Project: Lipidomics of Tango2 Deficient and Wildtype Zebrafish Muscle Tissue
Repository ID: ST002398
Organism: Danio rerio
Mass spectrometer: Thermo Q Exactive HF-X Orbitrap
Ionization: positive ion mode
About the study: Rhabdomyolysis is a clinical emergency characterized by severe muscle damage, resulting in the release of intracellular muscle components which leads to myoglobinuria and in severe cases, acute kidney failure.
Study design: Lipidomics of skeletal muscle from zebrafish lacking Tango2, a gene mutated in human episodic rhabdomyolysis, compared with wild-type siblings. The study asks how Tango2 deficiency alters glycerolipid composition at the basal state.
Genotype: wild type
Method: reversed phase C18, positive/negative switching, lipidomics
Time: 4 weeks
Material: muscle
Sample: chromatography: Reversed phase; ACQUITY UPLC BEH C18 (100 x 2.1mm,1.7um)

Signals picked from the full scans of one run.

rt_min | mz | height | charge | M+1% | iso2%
11.15 | 1466.1921 | 1.8e7 | 1 | 89 | -
11.15 | 1554.1489 | 1.6e7 | 1 | 84 | -
11.15 | 1546.2208 | 1.6e7 | 1 | 93 | -
11.15 | 1526.1142 | 1.4e7 | 1 | 84 | -
11.15 | 1480.1700 | 1.4e7 | 1 | 86 | -
11.15 | 1570.1328 | 9.5e6 | 1 | 102 | -
11.15 | 1558.1231 | 9.1e6 | 1 | 79 | -
11.15 | 1614.1437 | 8.8e6 | 1 | 93 | -
11.15 | 1515.1546 | 7.1e6 | - | - | -
11.15 | 1635.2466 | 5.6e6 | - | - | -
11.15 | 1579.1546 | 5.0e6 | - | - | -
11.15 | 818.6055 | 4.8e6 | - | - | -
11.15 | 753.6182 | 3.3e6 | - | - | -
11.17 | 816.5527 | 3.5e7 | 1 | 46 | 18
11.17 | 914.6642 | 2.9e7 | 1 | 65 | -
11.17 | 1492.2100 | 2.9e7 | 1 | 83 | -
11.17 | 810.6389 | 2.4e7 | 1 | 40 | -
11.17 | 1540.1692 | 2.1e7 | 1 | 94 | 52
11.17 | 1594.1565 | 1.4e7 | - | - | -
11.17 | 1608.2336 | 1.1e7 | 1 | 94 | -
11.17 | 696.6497 | 9.4e6 | 1 | 37 | -
11.17 | 1586.1160 | 9.3e6 | 1 | 103 | -
11.17 | 832.5288 | 8.2e6 | 1 | 36 | -
11.17 | 487.2825 | 8.0e6 | - | - | -
11.17 | 1562.1157 | 6.8e6 | 1 | 68 | -
11.17 | 356.2951 | 6.8e6 | - | - | -
11.17 | 605.6228 | 6.8e6 | - | - | -
11.17 | 551.5033 | 6.7e6 | - | - | -
11.17 | 1611.1183 | 6.5e6 | 1 | 66 | -
11.17 | 1577.1369 | 6.3e6 | - | - | -
11.17 | 884.6160 | 5.6e6 | - | - | -
11.17 | 742.5719 | 5.3e6 | - | - | -
11.17 | 310.3107 | 4.6e6 | - | - | -
11.17 | 1205.3350 | 4.3e6 | - | - | -
11.17 | 1631.1062 | 4.2e6 | 1 | 135 | -
11.17 | 709.5143 | 3.3e6 | - | - | -
11.17 | 963.9079 | 2.8e6 | - | - | -
11.19 | 1564.1324 | 4.3e7 | 1 | 99 | 54
11.19 | 861.6852 | 2.2e7 | - | - | -
11.19 | 634.5415 | 1.8e7 | - | - | -
11.19 | 768.5896 | 1.8e7 | 1 | 46 | -
11.19 | 407.3159 | 1.5e7 | 1 | 30 | -
11.19 | 1016.7124 | 1.1e7 | 1 | 90 | 44
11.19 | 846.6390 | 1.0e7 | 1 | 49 | -
11.19 | 387.2897 | 9.1e6 | 1 | 36 | -
11.19 | 599.5029 | 8.3e6 | - | - | -
11.19 | 771.6084 | 6.2e6 | - | - | -
11.19 | 1585.2390 | 6.2e6 | - | - | -
11.19 | 333.2790 | 5.2e6 | - | - | -
11.19 | 1723.4686 | 3.0e6 | - | - | -
11.22 | 660.5581 | 3.1e7 | 1 | 35 | -
11.22 | 643.5302 | 2.5e7 | 1 | 52 | -
11.22 | 617.5144 | 1.7e7 | 1 | 45 | -
11.22 | 359.2582 | 1.1e7 | - | - | -
11.22 | 628.5874 | 1.0e7 | - | - | -
11.22 | 429.3730 | 8.7e6 | 1 | 45 | -
11.22 | 622.5421 | 7.1e6 | - | - | -
11.22 | 666.6030 | 3.6e6 | - | - | -
11.22 | 287.2370 | 3.5e6 | - | - | -
11.22 | 613.5198 | 3.3e6 | - | - | -
11.24 | 865.6514 | 5.7e7 | 1 | 35 | 12
11.24 | 811.6735 | 2.2e7 | - | - | -
11.24 | 822.5970 | 1.9e7 | 1 | 43 | -
11.24 | 665.5124 | 1.4e7 | 1 | 47 | -
11.24 | 523.4724 | 1.2e7 | 1 | 35 | -
11.24 | 1546.1105 | 1.0e7 | 1 | 103 | -
11.24 | 639.4970 | 9.4e6 | - | - | -
11.24 | 445.3681 | 6.3e6 | - | - | -
11.24 | 680.6181 | 5.6e6 | - | - | -
11.24 | 1552.1365 | 5.6e6 | - | - | -
11.24 | 681.4874 | 4.6e6 | - | - | -
11.24 | 662.6093 | 4.3e6 | - | - | -
11.24 | 627.4976 | 3.6e6 | - | - | -
11.24 | 631.5305 | 3.1e6 | - | - | -
11.26 | 834.6392 | 6.4e7 | 1 | 55 | -
11.26 | 826.6327 | 5.6e7 | - | - | -
11.26 | 339.2895 | 5.2e7 | 1 | 24 | -
11.26 | 549.4884 | 4.8e7 | 1 | 41 | -
11.26 | 311.2582 | 3.2e7 | 1 | 21 | -
11.26 | 611.5418 | 3.1e7 | 1 | 41 | -
11.26 | 641.5511 | 2.4e7 | 1 | 48 | -
11.26 | 392.2925 | 1.7e7 | - | - | -
11.26 | 361.2741 | 1.5e7 | - | - | -
11.26 | 584.5254 | 1.5e7 | 1 | 39 | -
11.26 | 589.4810 | 1.4e7 | 1 | 33 | -
11.26 | 285.2426 | 1.1e7 | - | - | -
11.26 | 892.6709 | 9.5e6 | 1 | 33 | -
11.26 | 1504.1120 | 8.3e6 | - | - | -
11.26 | 757.5577 | 7.7e6 | - | - | -
11.26 | 1484.1063 | 7.1e6 | - | - | -
11.26 | 294.3157 | 6.9e6 | - | - | -
11.26 | 706.5390 | 6.7e6 | - | - | -
11.26 | 817.6796 | 5.8e6 | - | - | -
11.26 | 1512.1316 | 5.6e6 | 1 | 84 | -
11.26 | 240.2323 | 5.4e6 | - | - | -
11.26 | 1510.1127 | 5.0e6 | - | - | -
11.26 | 362.3264 | 4.7e6 | - | - | -
11.26 | 1502.1185 | 4.3e6 | - | - | -
11.26 | 1278.3557 | 3.9e6 | - | - | -
11.28 | 916.6797 | 5.7e7 | 1 | 63 | 20
11.28 | 882.6590 | 5.6e7 | 1 | 60 | 19
11.28 | 687.5551 | 2.5e7 | 1 | 49 | -
11.28 | 766.5726 | 2.1e7 | 1 | 57 | -
11.28 | 615.4967 | 2.0e7 | 1 | 40 | -
11.28 | 832.5856 | 1.4e7 | 1 | 51 | -
11.28 | 792.6705 | 1.4e7 | 1 | 54 | -
11.28 | 940.6788 | 9.9e6 | 1 | 68 | -
11.28 | 823.6723 | 9.5e6 | - | - | -
11.28 | 667.6128 | 6.6e6 | 1 | 58 | -
11.28 | 1297.8359 | 6.4e6 | 1 | 77 | -
11.28 | 804.5535 | 5.8e6 | - | - | -
11.28 | 676.5284 | 5.8e6 | - | - | -
11.28 | 701.6198 | 5.7e6 | 1 | 51 | -
11.28 | 735.6582 | 4.1e6 | - | - | -
11.28 | 625.5550 | 3.9e6 | - | - | -
11.28 | 685.6226 | 3.7e6 | - | - | -
11.28 | 390.2771 | 3.7e6 | - | - | -
11.28 | 1263.8306 | 3.3e6 | - | - | -
11.28 | 681.6495 | 3.3e6 | - | - | -
11.28 | 983.2752 | 3.1e6 | - | - | -
11.28 | 268.2638 | 2.8e6 | - | - | -
11.30 | 758.6072 | 4.1e7 | 1 | 51 | -
11.30 | 728.5598 | 3.6e7 | 1 | 45 | 12
11.30 | 672.5570 | 2.3e7 | 1 | 44 | -
11.30 | 659.5621 | 1.8e7 | - | - | -
11.30 | 887.7022 | 1.5e7 | 1 | 66 | -
11.30 | 801.5831 | 1.3e7 | - | - | -
11.30 | 327.2894 | 1.3e7 | 1 | 25 | -
11.30 | 780.5532 | 1.3e7 | - | - | -
11.30 | 677.5107 | 1.2e7 | 1 | 50 | -
11.30 | 561.5249 | 1.1e7 | 1 | 40 | -
11.30 | 830.5709 | 8.2e6 | 1 | 45 | -
11.30 | 598.5775 | 6.7e6 | - | - | -
11.30 | 1004.7109 | 6.2e6 | - | - | -
11.30 | 750.5453 | 5.0e6 | - | - | -
11.30 | 364.2615 | 5.0e6 | - | - | -
11.30 | 724.5267 | 4.9e6 | - | - | -
11.30 | 587.5390 | 4.7e6 | - | - | -
11.30 | 720.5532 | 4.5e6 | - | - | -
11.30 | 754.5380 | 4.2e6 | - | - | -
11.32 | 846.6000 | 2.0e7 | 1 | 51 | -
11.32 | 655.5299 | 1.7e7 | 1 | 46 | -
11.32 | 809.6544 | 1.5e7 | - | - | -
11.32 | 942.6926 | 1.3e7 | - | - | -
11.32 | 705.5831 | 9.0e6 | - | - | -
11.32 | 766.6563 | 8.8e6 | - | - | -
11.32 | 840.5689 | 5.4e6 | - | - | -
11.32 | 384.3264 | 4.0e6 | - | - | -
11.32 | 631.4703 | 4.0e6 | - | - | -
11.32 | 1575.4284 | 3.5e6 | - | - | -
11.32 | 637.5208 | 3.3e6 | - | - | -
11.32 | 985.8842 | 3.2e6 | - | - | -
11.32 | 645.6285 | 3.0e6 | - | - | -
11.34 | 575.5038 | 5.9e7 | 1 | 45 | -
11.34 | 601.5192 | 5.4e7 | 1 | 42 | -
11.34 | 848.6548 | 2.0e7 | 1 | 51 | -
11.34 | 641.5124 | 1.6e7 | 1 | 42 | -
11.34 | 966.6952 | 1.3e7 | 1 | 74 | 31
11.34 | 843.6948 | 1.1e7 | 1 | 58 | -
11.34 | 714.5422 | 5.7e6 | - | - | -
11.36 | 337.2737 | 5.4e7 | 1 | 25 | -
11.36 | 734.6061 | 4.0e7 | 1 | 46 | -
11.36 | 313.2737 | 4.0e7 | 1 | 18 | -
11.36 | 679.5669 | 3.9e7 | 1 | 50 | 16
11.36 | 610.5411 | 3.4e7 | - | - | -
11.36 | 636.5573 | 3.1e7 | - | - | -
11.36 | 827.6354 | 2.8e7 | 1 | 27 | -
11.36 | 783.6400 | 2.3e7 | 1 | 46 | -
11.36 | 791.5787 | 1.8e7 | - | - | -
11.36 | 1574.2107 | 1.6e7 | - | - | -
11.36 | 1561.2277 | 7.9e6 | - | - | -
11.36 | 1490.1480 | 5.6e6 | 1 | 94 | -
11.36 | 755.5753 | 5.5e6 | - | - | -
11.36 | 649.5568 | 5.3e6 | - | - | -
11.36 | 613.5546 | 4.6e6 | - | - | -
11.36 | 563.5393 | 4.6e6 | - | - | -
11.36 | 593.5142 | 4.3e6 | - | - | -
11.36 | 1571.1872 | 3.8e6 | - | - | -
11.38 | 1548.2093 | 3.8e7 | 1 | 101 | -
11.38 | 655.5666 | 3.0e7 | 1 | 47 | 12
11.38 | 1562.2128 | 2.2e7 | 1 | 79 | 36
11.38 | 1522.1897 | 2.2e7 | 1 | 88 | -
11.38 | 1536.2021 | 1.3e7 | 1 | 79 | 40
11.38 | 1546.1819 | 1.1e7 | - | - | -
11.38 | 617.5502 | 1.0e7 | 1 | 56 | -
11.38 | 1608.1997 | 9.0e6 | 1 | 104 | -
11.38 | 1589.2278 | 8.6e6 | 1 | 62 | -
11.38 | 1652.2554 | 6.8e6 | 1 | 78 | -
11.38 | 768.6089 | 6.2e6 | - | - | -
11.38 | 1624.2277 | 5.5e6 | 1 | 110 | -
11.38 | 1520.1729 | 5.1e6 | 1 | 74 | -
11.38 | 1558.1802 | 4.7e6 | - | - | -
11.38 | 643.5666 | 4.6e6 | - | - | -
11.40 | 1610.2499 | 3.4e7 | 1 | 95 | 59
11.40 | 1585.2163 | 1.5e7 | 1 | 73 | -
11.40 | 1572.1917 | 1.3e7 | - | - | -
11.40 | 1626.2438 | 1.0e7 | 1 | 92 | -
11.40 | 751.5234 | 7.9e6 | - | - | -
11.40 | 524.3715 | 7.3e6 | - | - | -
11.40 | 1535.2176 | 6.6e6 | - | - | -
11.40 | 1574.7075 | 4.4e6 | - | - | -
11.40 | 1276.3548 | 3.9e6 | - | - | -
11.43 | 1573.2712 | 5.0e7 | 1 | 94 | 42
11.43 | 1598.2103 | 2.4e7 | 1 | 57 | -
11.43 | 218.8512 | 1.0e7 | - | - | -
11.43 | 1516.1686 | 1.0e7 | 1 | 90 | 74
11.43 | 1601.2254 | 9.3e6 | - | - | -
11.43 | 780.6374 | 7.4e6 | - | - | -
11.43 | 1597.1988 | 4.8e6 | - | - | -
11.45 | 826.5720 | 3.0e7 | 1 | 47 | 20
11.45 | 660.5559 | 2.6e7 | 1 | 41 | -
11.45 | 1628.2629 | 2.1e7 | 1 | 131 | 64
11.45 | 794.6237 | 2.1e7 | 1 | 50 | -
11.45 | 643.5296 | 1.9e7 | 1 | 43 | -
11.45 | 1587.7111 | 6.5e6 | 2 | 167 | -
11.45 | 504.3449 | 2.9e6 | - | - | -
11.47 | 1547.2516 | 3.2e7 | - | - | -
11.47 | 902.6652 | 2.0e7 | 1 | 68 | -
11.47 | 799.6418 | 2.0e7 | - | - | -
11.47 | 804.5910 | 1.6e7 | 1 | 53 | -
11.47 | 625.5181 | 1.5e7 | - | - | -
11.47 | 1780.3255 | 1.5e7 | 1 | 125 | 76
11.47 | 642.5469 | 1.1e7 | - | - | -
11.47 | 699.5950 | 6.4e6 | - | - | -
11.47 | 807.6339 | 4.5e6 | - | - | -
11.47 | 969.7132 | 3.9e6 | - | - | -
11.49 | 1599.2890 | 2.0e7 | 1 | 103 | -
11.49 | 1566.1833 | 1.4e7 | 1 | 118 | 91
11.49 | 218.8554 | 1.0e7 | - | - | -
11.49 | 609.5936 | 8.3e6 | - | - | -
11.49 | 1596.1967 | 6.4e6 | - | - | -
11.49 | 665.5101 | 5.0e6 | - | - | -
11.49 | 1664.2649 | 4.9e6 | 1 | 103 | -
11.49 | 922.7717 | 4.9e6 | - | - | -
11.51 | 808.5851 | 4.9e7 | 1 | 52 | -
11.51 | 734.6064 | 3.4e7 | 1 | 52 | 14
11.51 | 667.5663 | 2.2e7 | 1 | 59 | -
11.51 | 833.6509 | 2.1e7 | 1 | 44 | -
11.51 | 387.2901 | 1.8e7 | - | - | -
11.51 | 754.6198 | 1.7e7 | 1 | 51 | -
11.51 | 1594.1754 | 1.4e7 | - | - | -
11.51 | 771.5530 | 1.3e7 | - | - | -
11.51 | 781.6213 | 1.3e7 | - | - | -
11.51 | 800.5550 | 1.2e7 | 1 | 56 | -
11.51 | 741.6264 | 8.6e6 | - | - | -
11.51 | 810.6389 | 7.8e6 | - | - | -
11.51 | 333.2787 | 7.2e6 | - | - | -
11.51 | 830.5715 | 6.8e6 | - | - | -
11.51 | 294.3155 | 5.5e6 | - | - | -
11.51 | 1654.2684 | 5.2e6 | - | - | -
11.51 | 690.5434 | 4.6e6 | - | - | -
11.51 | 1590.2464 | 4.5e6 | - | - | -
11.51 | 407.3157 | 4.5e6 | - | - | -
11.51 | 1530.1484 | 4.0e6 | - | - | -
11.51 | 1565.2330 | 3.9e6 | - | - | -
11.53 | 264.2687 | 3.8e7 | 1 | 18 | -
11.53 | 637.5574 | 3.6e7 | 1 | 45 | -
11.53 | 588.5326 | 1.6e7 | - | - | -
11.53 | 392.2924 | 1.3e7 | - | - | -
11.53 | 645.5452 | 1.3e7 | 1 | 49 | -
11.53 | 774.6372 | 1.3e7 | 1 | 39 | -
11.53 | 566.5507 | 1.3e7 | 1 | 37 | -
11.53 | 662.5713 | 1.2e7 | 1 | 53 | -
11.53 | 530.5300 | 1.1e7 | - | - | -
11.53 | 363.2896 | 8.7e6 | - | - | -
11.53 | 1556.1479 | 8.0e6 | - | - | -
11.53 | 806.6497 | 7.9e6 | - | - | -
11.53 | 600.5724 | 7.0e6 | - | - | -
11.53 | 796.6674 | 3.9e6 | - | - | -
11.53 | 574.5565 | 2.9e6 | - | - | -
11.55 | 1806.3371 | 2.4e7 | 1 | 82 | 59
11.55 | 642.6030 | 1.8e7 | 1 | 49 | -
11.55 | 1833.3490 | 1.6e7 | 1 | 67 | -
11.55 | 754.5756 | 1.5e7 | 1 | 41 | -
11.55 | 624.5923 | 1.3e7 | 1 | 37 | -
11.55 | 1560.1583 | 8.0e6 | 1 | 75 | -
11.55 | 631.5304 | 6.0e6 | - | - | -
11.55 | 643.5669 | 4.8e6 | - | - | -
11.55 | 824.6123 | 4.6e6 | - | - | -
11.55 | 1499.4130 | 3.8e6 | - | - | -
11.55 | 633.5760 | 3.6e6 | - | - | -
11.57 | 636.5567 | 4.3e7 | - | - | -
11.57 | 619.5299 | 3.7e7 | 1 | 42 | -
11.57 | 1056.6839 | 2.4e7 | 1 | 76 | 41
11.57 | 335.2581 | 2.2e7 | 1 | 28 | -
11.57 | 1024.7341 | 2.2e7 | 1 | 70 | 22
11.57 | 641.5124 | 2.0e7 | 1 | 51 | -
11.57 | 602.5230 | 1.8e7 | - | - | -
11.57 | 1779.3346 | 8.7e6 | - | - | -
11.57 | 648.5562 | 7.3e6 | - | - | -
11.57 | 784.6236 | 6.7e6 | - | - | -
11.57 | 644.5648 | 5.1e6 | - | - | -
11.57 | 657.4862 | 4.2e6 | - | - | -
11.57 | 1206.3342 | 3.5e6 | - | - | -
11.57 | 1591.2426 | 2.9e6 | - | - | -
11.59 | 299.2581 | 5.7e7 | 1 | 20 | -
11.59 | 848.6532 | 5.6e7 | 1 | 53 | 20
11.59 | 627.5355 | 4.3e7 | 1 | 47 | -
11.59 | 1764.2899 | 3.8e7 | 1 | 108 | 66
11.59 | 610.5410 | 2.9e7 | 1 | 47 | -
11.59 | 720.5541 | 2.1e7 | 1 | 38 | -
11.59 | 579.5351 | 1.8e7 | 1 | 46 | -
11.59 | 1794.3432 | 1.1e7 | 1 | 104 | -
11.59 | 569.5414 | 1.1e7 | - | - | -
11.59 | 609.5243 | 1.0e7 | - | - | -
11.59 | 327.2895 | 9.9e6 | 1 | 31 | -
11.59 | 1524.1334 | 8.8e6 | 1 | 87 | -
11.59 | 649.5146 | 8.1e6 | - | - | -
11.59 | 626.5157 | 7.0e6 | - | - | -
11.59 | 1518.1506 | 6.8e6 | 1 | 108 | 74
11.59 | 1534.1803 | 6.3e6 | - | - | -
11.59 | 1542.1437 | 5.9e6 | - | - | -
11.59 | 1820.3510 | 5.5e6 | 1 | 133 | -
11.59 | 1500.1391 | 5.1e6 | - | - | -
11.59 | 1544.1614 | 4.3e6 | - | - | -
11.59 | 981.6357 | 3.5e6 | - | - | -
11.61 | 837.6860 | 5.4e7 | 1 | 53 | 17
11.61 | 589.5192 | 2.1e7 | 1 | 40 | -
11.61 | 563.5040 | 1.6e7 | 1 | 41 | -
11.61 | 325.2739 | 1.0e7 | - | - | -
11.61 | 769.5885 | 9.5e6 | - | - | -
11.61 | 624.5568 | 9.5e6 | 1 | 55 | -
11.61 | 752.5792 | 8.0e6 | - | - | -
11.61 | 308.2948 | 7.8e6 | - | - | -
11.61 | 764.6420 | 7.3e6 | 1 | 73 | -
11.61 | 1514.1139 | 6.8e6 | - | - | -
11.61 | 537.4883 | 6.5e6 | - | - | -
11.61 | 345.3270 | 5.6e6 | - | - | -
11.61 | 598.5410 | 5.5e6 | - | - | -
11.61 | 1548.2033 | 5.0e6 | 1 | 86 | -
11.61 | 603.4972 | 4.4e6 | - | - | -
11.61 | 771.5786 | 3.9e6 | - | - | -
11.61 | 630.5153 | 3.8e6 | - | - | -
11.61 | 784.5266 | 3.8e6 | - | - | -
11.61 | 1498.1373 | 3.7e6 | - | - | -
11.61 | 1540.1356 | 3.7e6 | - | - | -
11.64 | 768.5521 | 2.7e7 | 1 | 43 | -
11.64 | 870.6587 | 1.5e7 | 1 | 49 | -
11.64 | 639.5710 | 1.4e7 | 1 | 54 | -
11.64 | 712.5866 | 8.7e6 | 1 | 49 | 42
11.64 | 367.3210 | 6.8e6 | - | - | -
11.64 | 362.3266 | 6.4e6 | - | - | -
11.64 | 1462.1204 | 6.4e6 | 1 | 106 | -
11.64 | 695.5610 | 6.1e6 | - | - | -
11.64 | 780.6694 | 5.3e6 | - | - | -
11.66 | 772.5857 | 4.2e7 | 1 | 49 | -
11.66 | 626.5872 | 3.7e7 | 1 | 49 | -
11.66 | 716.5596 | 3.4e7 | 1 | 39 | 15
11.66 | 631.5663 | 3.0e7 | 1 | 50 | -
11.66 | 786.6431 | 2.0e7 | 1 | 42 | -
11.66 | 311.2370 | 1.8e7 | 1 | 23 | -
11.66 | 652.5387 | 1.7e7 | - | - | -
11.66 | 675.5539 | 1.2e7 | 1 | 51 | -
11.66 | 845.6521 | 9.8e6 | 1 | 62 | -
11.66 | 293.2264 | 8.9e6 | - | - | -
11.66 | 666.5762 | 8.6e6 | - | - | -
11.66 | 888.6454 | 8.3e6 | 1 | 41 | -
11.66 | 644.5984 | 5.7e6 | - | - | -
11.66 | 896.6749 | 5.6e6 | - | - | -
11.66 | 575.5403 | 5.3e6 | - | - | -
11.66 | 930.7283 | 4.6e6 | - | - | -
11.66 | 924.7285 | 3.6e6 | - | - | -
11.66 | 810.6439 | 3.3e6 | - | - | -
11.66 | 860.6170 | 3.1e6 | - | - | -
11.68 | 707.5020 | 3.0e7 | 1 | 46 | 18
11.68 | 807.5729 | 1.7e7 | - | - | -
11.68 | 756.5544 | 1.2e7 | - | - | -
11.68 | 738.6259 | 8.2e6 | 1 | 52 | -
11.68 | 656.5665 | 8.0e6 | - | - | -
11.68 | 639.5352 | 7.4e6 | 1 | 56 | -
11.68 | 831.6546 | 5.9e6 | - | - | -
11.68 | 873.6983 | 4.5e6 | 1 | 84 | -
11.68 | 268.2636 | 3.2e6 | - | - | -
11.68 | 768.5916 | 3.1e6 | - | - | -
11.68 | 548.5046 | 3.0e6 | - | - | -
11.70 | 804.5915 | 4.6e7 | 1 | 51 | -
11.70 | 787.6712 | 2.7e7 | - | - | -
11.70 | 835.6050 | 1.9e7 | - | - | -
11.70 | 863.7026 | 1.4e7 | 1 | 58 | -
11.70 | 759.5743 | 1.2e7 | - | - | -
11.70 | 693.5819 | 7.0e6 | - | - | -
11.70 | 1119.7882 | 5.2e6 | - | - | -
11.70 | 648.6283 | 5.0e6 | - | - | -
11.70 | 615.5350 | 4.0e6 | - | - | -
11.70 | 661.5172 | 3.9e6 | - | - | -
11.70 | 903.7091 | 3.2e6 | - | - | -
11.72 | 310.3106 | 2.7e7 | 1 | 22 | -
11.72 | 852.6470 | 2.6e7 | 1 | 46 | -
11.72 | 282.2793 | 2.3e7 | 1 | 19 | -
11.72 | 361.2739 | 1.6e7 | 1 | 25 | -
11.72 | 819.6356 | 8.2e6 | - | - | -
11.72 | 278.2844 | 5.8e6 | - | - | -
11.72 | 281.2953 | 5.6e6 | - | - | -
11.72 | 586.5550 | 4.9e6 | - | - | -
11.72 | 878.5698 | 4.4e6 | - | - | -
11.72 | 1044.7403 | 3.4e6 | - | - | -
11.72 | 977.7460 | 3.3e6 | - | - | -
11.72 | 379.2847 | 3.3e6 | - | - | -
11.72 | 959.7342 | 2.8e6 | - | - | -
11.74 | 780.5906 | 6.1e7 | 1 | 51 | -
